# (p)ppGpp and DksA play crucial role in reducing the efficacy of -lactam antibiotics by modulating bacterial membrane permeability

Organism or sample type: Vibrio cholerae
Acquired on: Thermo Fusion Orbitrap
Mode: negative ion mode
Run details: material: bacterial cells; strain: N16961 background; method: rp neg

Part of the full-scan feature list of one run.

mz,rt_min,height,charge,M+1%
224.9075,0.91,9.1e3,-,-
174.9828,0.91,9.0e3,-,-
283.9028,0.91,8.7e3,-,-
182.9000,0.91,8.4e3,-,-
179.9097,0.91,7.3e3,-,-
402.9952,0.91,5.6e3,-,-
138.8903,0.91,5.5e3,-,-
202.9778,0.94,2.1e4,-,-
256.8221,0.94,2.1e4,-,-
258.8192,0.94,1.8e4,-,-
253.8270,0.94,1.6e4,-,-
167.8367,0.94,1.2e4,-,-
261.8133,0.94,1.1e4,-,-
290.9940,0.94,9.4e3,-,-
219.9072,0.94,7.4e3,-,-
234.8558,0.94,7.0e3,-,-
124.8910,0.94,6.2e3,-,-
260.8162,0.94,5.9e3,-,-
408.9768,0.94,5.9e3,-,-
380.0156,0.94,5.8e3,-,-
638.0309,0.94,4.0e3,-,-
132.6072,0.94,3.5e3,-,-
234.9395,0.97,2.6e4,-,-
310.9999,0.97,2.4e4,-,-
216.9667,0.97,1.9e4,-,-
341.9294,0.97,1.6e4,-,-
133.0329,0.97,1.5e4,-,-
227.9369,0.97,1.5e4,-,-
91.0140,0.97,1.4e4,-,-
281.9138,0.97,1.4e4,-,-
132.9962,0.97,1.3e4,-,-
273.9424,0.97,1.2e4,-,-
255.9290,0.97,1.1e4,-,-
215.9368,0.97,9.8e3,-,-
274.9553,0.97,7.9e3,-,-
300.9268,0.97,7.6e3,-,-
154.9961,0.97,7.4e3,-,-
284.9543,0.97,6.6e3,-,-
332.9818,0.97,6.6e3,-,-
283.8932,0.97,6.5e3,-,-
620.0539,0.97,6.1e3,-,-
252.9603,0.97,6.0e3,-,-
258.8869,0.97,5.0e3,-,-
284.8383,0.97,4.6e3,-,-
479.0324,1.00,1.3e4,-,-
103.9201,1.00,1.2e4,-,-
239.9739,1.00,1.2e4,-,-
248.9219,1.00,1.1e4,-,-
136.8625,1.00,7.5e3,-,-
368.9996,1.00,7.1e3,-,-
200.9891,1.00,7.1e3,-,-
236.9350,1.00,6.2e3,-,-
299.9191,1.03,2.1e4,-,-
391.0162,1.03,2.0e4,-,-
827.2679,1.03,8.1e3,-,-
114.9897,1.03,6.4e3,-,-
232.9446,1.03,5.0e3,-,-
873.2732,1.03,4.7e3,-,-
172.8302,1.03,3.7e3,-,-
617.2259,1.03,3.5e3,-,-
197.9024,1.06,3.4e4,-,-
164.9570,1.06,3.3e4,-,-
482.1870,1.06,2.0e4,-,-
245.1145,1.06,1.8e4,-,-
68.9956,1.06,1.6e4,-,-
175.0247,1.06,1.2e4,-,-
391.9005,1.06,1.2e4,-,-
209.0667,1.06,7.0e3,-,-
91.2347,1.06,6.7e3,-,-
181.9472,1.06,6.6e3,-,-
239.9875,1.06,5.5e3,-,-
78.9857,1.06,5.4e3,-,-
297.8273,1.06,4.6e3,-,-
175.9686,1.06,4.2e3,-,-
482.1024,1.09,2.6e4,-,-
194.9243,1.09,2.4e4,-,-
134.8647,1.09,2.2e4,-,-
148.9187,1.09,2.0e4,-,-
241.8922,1.09,2.0e4,-,-
98.9557,1.09,1.3e4,-,-
262.0021,1.09,1.1e4,-,-
297.0706,1.09,7.1e3,-,-
342.8250,1.09,5.0e3,-,-
309.8797,1.09,4.8e3,-,-
207.9761,1.09,4.7e3,-,-
124.0402,1.09,4.0e3,-,-
168.8362,1.09,3.7e3,-,-
306.0499,1.12,2.4e4,-,-
260.9943,1.12,2.1e4,-,-
134.8660,1.12,1.8e4,-,-
362.8755,1.12,1.2e4,-,-
337.0556,1.12,1.1e4,-,-
536.8230,1.12,9.7e3,-,-
377.8441,1.12,5.7e3,-,-
554.8336,1.12,5.3e3,-,-
165.0226,1.12,5.3e3,-,-
232.9148,1.12,3.9e3,-,-
146.0821,1.15,3.1e4,-,-
369.0220,1.15,2.1e4,-,-
278.0551,1.15,1.5e4,-,-
251.0774,1.15,1.2e4,-,-
444.0329,1.15,1.1e4,-,-
291.0835,1.15,5.8e3,-,-
211.9145,1.15,5.7e3,-,-
445.9571,1.15,5.2e3,-,-
348.0372,1.15,4.6e3,-,-
280.0522,1.15,4.6e3,-,-
94.9948,1.15,4.4e3,-,-
179.9811,1.15,4.3e3,-,-
366.8699,1.15,3.8e3,-,-
133.0154,1.17,2.6e4,-,-
444.9730,1.17,2.2e4,-,-
186.0188,1.17,2.0e4,-,-
404.0147,1.17,1.9e4,-,-
264.0727,1.17,1.9e4,-,-
221.9469,1.17,1.9e4,-,-
196.0476,1.17,1.8e4,-,-
300.0855,1.17,1.5e4,-,-
348.8593,1.17,1.5e4,-,-
232.9319,1.17,1.3e4,-,-
340.9703,1.17,1.2e4,-,-
512.9603,1.17,8.9e3,-,-
320.8644,1.17,8.4e3,-,-
219.8627,1.17,8.3e3,-,-
371.0919,1.17,8.3e3,-,-
303.0063,1.17,6.9e3,-,-
363.0480,1.17,6.6e3,-,-
490.9785,1.17,5.6e3,-,-
406.0118,1.17,5.4e3,-,-
196.8849,1.17,4.3e3,-,-
245.0780,1.17,3.1e3,-,-
221.0667,1.20,3.2e4,-,-
161.0455,1.20,2.7e4,-,-
347.0529,1.20,2.3e4,-,-
286.0172,1.20,2.3e4,-,-
258.9509,1.20,1.9e4,-,-
384.0330,1.20,1.9e4,-,-
208.0008,1.20,1.3e4,-,-
189.9315,1.20,1.3e4,-,-
102.9486,1.20,1.2e4,-,-
99.9256,1.20,1.2e4,-,-
179.0074,1.20,1.0e4,-,-
431.0337,1.20,9.7e3,-,-
482.0310,1.20,9.3e3,-,-
259.0406,1.20,8.9e3,-,-
187.0724,1.20,6.7e3,-,-
318.1308,1.20,6.2e3,-,-
506.9732,1.20,5.8e3,-,-
311.8520,1.20,5.2e3,-,-
116.9207,1.20,4.5e3,-,-
309.8701,1.20,4.1e3,-,-
531.2422,1.20,3.7e3,-,-
257.0435,1.23,2.3e4,-,-
149.0454,1.23,1.1e4,-,-
365.9894,1.23,7.8e3,-,-
174.0019,1.26,3.2e4,-,-
215.8864,1.26,3.0e4,-,-
146.9829,1.26,2.3e4,-,-
223.9181,1.26,1.5e4,-,-
188.9492,1.26,1.4e4,-,-
283.9294,1.26,1.4e4,-,-
218.9823,1.26,1.3e4,-,-
445.9817,1.26,9.5e3,-,-
119.9074,1.26,8.0e3,-,-
146.9612,1.26,7.3e3,-,-
118.9325,1.26,5.8e3,-,-
209.9354,1.26,5.6e3,-,-
160.8926,1.26,4.5e3,-,-
124.8910,1.26,3.5e3,-,-
191.9306,1.26,3.3e3,-,-
203.9366,1.29,1.2e4,-,-
249.0552,1.29,9.8e3,-,-
396.0461,1.29,9.0e3,-,-
171.9469,1.29,8.3e3,-,-
301.9348,1.29,6.4e3,-,-
404.0441,1.29,5.9e3,-,-
152.9253,1.29,3.9e3,-,-
150.9162,1.29,3.9e3,-,-
137.0355,1.32,2.7e4,-,-
234.0620,1.32,1.8e4,-,-
216.0312,1.32,1.8e4,-,-
91.0114,1.32,1.3e4,-,-
90.9952,1.32,1.1e4,-,-
145.9416,1.32,8.3e3,-,-
148.9389,1.32,7.5e3,-,-
700.0778,1.32,7.3e3,-,-
391.0543,1.32,4.9e3,-,-
148.0436,1.35,2.8e4,-,-
144.9233,1.35,1.5e4,-,-
358.9881,1.35,1.0e4,-,-
325.0889,1.35,9.2e3,-,-
308.0988,1.35,8.4e3,-,-
293.9742,1.35,8.0e3,-,-
159.8786,1.35,8.0e3,-,-
118.0508,1.35,5.7e3,-,-
361.9964,1.35,4.9e3,-,-
244.8847,1.35,4.3e3,-,-
307.0750,1.35,4.2e3,-,-
406.0023,1.35,4.1e3,-,-
329.8385,1.35,3.4e3,-,-
269.9555,1.38,2.0e4,-,-
197.8898,1.38,1.6e4,-,-
198.9364,1.38,1.2e4,-,-
264.9002,1.38,7.8e3,-,-
329.0621,1.38,7.6e3,-,-
85.0293,1.38,6.6e3,-,-
363.0351,1.38,4.9e3,-,-
168.8362,1.38,4.4e3,-,-
284.9579,1.41,2.8e4,-,-
294.8922,1.41,2.6e4,-,-
267.9552,1.41,2.5e4,-,-
251.9827,1.41,2.4e4,-,-
257.9997,1.41,2.3e4,-,-
302.9240,1.41,1.7e4,-,-
308.9584,1.41,1.6e4,-,-
352.9063,1.41,1.6e4,-,-
256.0045,1.41,1.5e4,-,-
286.8605,1.41,1.5e4,-,-
380.9401,1.41,1.5e4,-,-
333.9818,1.41,1.4e4,-,-
362.9352,1.41,1.2e4,-,-
136.8629,1.41,1.2e4,-,-
232.0075,1.41,1.2e4,-,-
240.9240,1.41,1.2e4,-,-
247.8974,1.41,1.2e4,-,-
283.9994,1.41,1.1e4,-,-
250.9529,1.41,1.1e4,-,-
236.9993,1.41,1.0e4,-,-
274.9164,1.41,9.5e3,-,-
303.9359,1.41,9.5e3,-,-
221.9500,1.41,9.4e3,-,-
181.9803,1.41,9.0e3,-,-
257.9262,1.41,8.6e3,-,-
335.9426,1.41,8.5e3,-,-
325.9869,1.41,8.4e3,-,-
430.0380,1.41,6.7e3,-,-
249.8946,1.41,6.5e3,-,-
90.7731,1.41,6.2e3,-,-
143.8650,1.41,5.3e3,-,-
163.9134,1.41,5.2e3,-,-
305.9313,1.41,5.0e3,-,-
114.9339,1.44,2.6e4,-,-
215.0173,1.44,2.2e4,-,-
245.9470,1.44,1.9e4,-,-
490.8174,1.44,1.1e4,-,-
282.8413,1.44,9.2e3,-,-
246.9550,1.44,9.1e3,-,-
91.2349,1.44,6.9e3,-,-
246.8645,1.44,6.0e3,-,-
448.9276,1.44,6.0e3,-,-
153.8998,1.44,5.6e3,-,-
194.8556,1.44,4.5e3,-,-
452.0204,1.44,4.5e3,-,-
304.8695,1.44,4.1e3,-,-
138.9067,1.44,4.1e3,-,-
261.8511,1.47,1.2e4,-,-
162.8933,1.47,6.9e3,-,-
203.1036,1.47,5.2e3,-,-
658.9861,1.47,5.1e3,-,-
292.8701,1.47,4.3e3,-,-
155.0348,1.47,3.5e3,-,-
164.9474,1.50,1.6e4,-,-
170.8332,1.50,7.9e3,-,-
375.8436,1.50,7.3e3,-,-
287.9415,1.50,6.3e3,-,-
370.8863,1.50,3.4e3,-,-
247.8927,1.50,3.2e3,-,-
219.9313,1.53,7.3e3,-,-
193.0353,1.53,4.4e3,-,-
168.8870,1.53,3.2e3,-,-
257.9138,1.56,3.0e4,-,-
226.9093,1.56,1.7e4,-,-
156.0301,1.56,1.4e4,-,-
260.9165,1.56,1.3e4,-,-
167.8366,1.56,1.1e4,-,-
102.9333,1.56,8.0e3,-,-
262.9118,1.56,6.8e3,-,-
182.9193,1.56,6.4e3,-,-
218.8760,1.56,5.2e3,-,-
261.9422,1.56,5.0e3,-,-
492.8057,1.56,4.8e3,-,-
312.9269,1.56,4.5e3,-,-
403.8786,1.56,4.2e3,-,-
196.8849,1.56,4.1e3,-,-
196.9218,1.56,4.1e3,-,-
333.9382,1.56,3.4e3,-,-
273.1207,1.56,3.2e3,-,-
221.0667,1.59,3.3e4,-,-
245.8949,1.59,2.5e4,-,-
259.0073,1.59,2.1e4,-,-
257.0435,1.59,2.0e4,-,-
90.9926,1.59,1.7e4,-,-
216.8804,1.59,1.6e4,-,-
357.9243,1.59,1.5e4,-,-
213.0017,1.59,1.0e4,-,-
232.8587,1.59,1.0e4,-,-
275.9975,1.59,9.1e3,-,-
319.9838,1.59,7.9e3,-,-
279.9081,1.59,7.3e3,-,-
248.9785,1.59,7.3e3,-,-
186.8976,1.59,7.3e3,-,-
295.9052,1.59,6.1e3,-,-
290.9450,1.59,5.0e3,-,-
369.8440,1.59,3.7e3,-,-
197.8521,1.59,3.5e3,-,-
305.8607,1.59,3.5e3,-,-
189.8615,1.59,3.1e3,-,-
387.8755,1.59,3.1e3,-,-
352.8538,1.62,3.1e4,-,-
161.0454,1.62,2.6e4,-,-
309.8565,1.62,1.3e4,-,-
136.8630,1.62,1.3e4,-,-
280.9893,1.62,1.3e4,-,-
149.0454,1.62,1.1e4,-,-
245.1144,1.62,1.1e4,-,-
163.8973,1.62,9.9e3,-,-
284.0625,1.62,9.4e3,-,-
143.0348,1.62,9.2e3,-,-
328.9039,1.62,8.9e3,-,-
228.9047,1.62,6.7e3,-,-
142.9985,1.62,5.6e3,-,-
159.8867,1.62,5.2e3,-,-
297.9795,1.62,5.2e3,-,-
285.9425,1.62,4.7e3,-,-
199.9414,1.62,4.6e3,-,-
330.8994,1.62,4.5e3,-,-
391.8879,1.62,4.3e3,-,-
161.8756,1.62,4.2e3,-,-
329.8385,1.62,4.0e3,-,-
292.9451,1.62,4.0e3,-,-
201.1133,1.62,3.8e3,-,-
306.9270,1.62,3.8e3,-,-
263.8631,1.62,3.4e3,-,-
345.9318,1.62,3.4e3,-,-
274.9723,1.62,3.0e3,-,-
224.9214,1.65,2.0e4,-,-
307.8562,1.65,1.9e4,-,-
169.0117,1.65,1.3e4,-,-
209.9190,1.65,1.1e4,-,-
263.9574,1.65,6.1e3,-,-
91.2348,1.65,6.0e3,-,-
259.0406,1.65,5.9e3,-,-
377.8440,1.65,5.9e3,-,-
261.8661,1.65,5.4e3,-,-
128.8779,1.65,2.9e3,-,-
242.8876,1.68,1.1e4,-,-
243.0624,1.68,1.1e4,-,-
232.0827,1.68,7.6e3,-,-
240.9028,1.68,6.5e3,-,-
117.9357,1.68,6.3e3,-,-
133.0505,1.68,5.8e3,-,-
286.9084,1.68,5.3e3,-,-
171.0298,1.68,5.2e3,-,-
229.8743,1.71,2.9e4,-,-
236.9296,1.71,2.6e4,-,-
275.8799,1.71,2.6e4,-,-
205.9359,1.71,1.7e4,-,-
146.9613,1.71,1.1e4,-,-
277.8769,1.71,1.0e4,-,-
356.8307,1.71,1.0e4,-,-
256.8934,1.71,1.0e4,-,-
283.9134,1.71,4.7e3,-,-
163.0399,1.71,4.7e3,-,-
279.9538,1.73,3.4e4,-,-
181.0367,1.73,2.9e4,-,-
192.9898,1.73,2.6e4,-,-
325.9593,1.73,2.3e4,-,-
287.9965,1.73,2.0e4,-,-
173.0089,1.73,1.8e4,-,-
260.9775,1.73,1.6e4,-,-
171.0079,1.73,1.6e4,-,-
234.9561,1.73,1.4e4,-,-
236.9565,1.73,1.3e4,-,-
302.9437,1.73,1.1e4,-,-
366.0710,1.73,1.1e4,-,-
292.9883,1.73,1.0e4,-,-
277.9676,1.73,9.0e3,-,-
348.9492,1.73,7.8e3,-,-
397.9237,1.73,7.6e3,-,-
264.0740,1.73,7.6e3,-,-
337.9125,1.73,6.9e3,-,-
316.9992,1.73,6.6e3,-,-
282.9621,1.73,5.9e3,-,-
309.8702,1.73,5.1e3,-,-
372.0702,1.73,5.1e3,-,-
179.8418,1.73,4.9e3,-,-
191.9314,1.73,4.9e3,-,-
343.8673,1.73,4.5e3,-,-
318.1310,1.73,3.9e3,-,-
342.0767,1.73,3.8e3,-,-
250.9210,1.73,3.2e3,-,-
237.8977,1.73,3.0e3,-,-
617.2226,1.73,2.9e3,-,-
92.0252,1.76,2.7e4,-,-
415.9288,1.76,1.2e4,-,-
332.9768,1.76,9.6e3,-,-
101.9408,1.76,9.3e3,-,-
304.9440,1.76,8.2e3,-,-
289.8857,1.76,8.1e3,-,-
213.0129,1.76,7.9e3,-,-
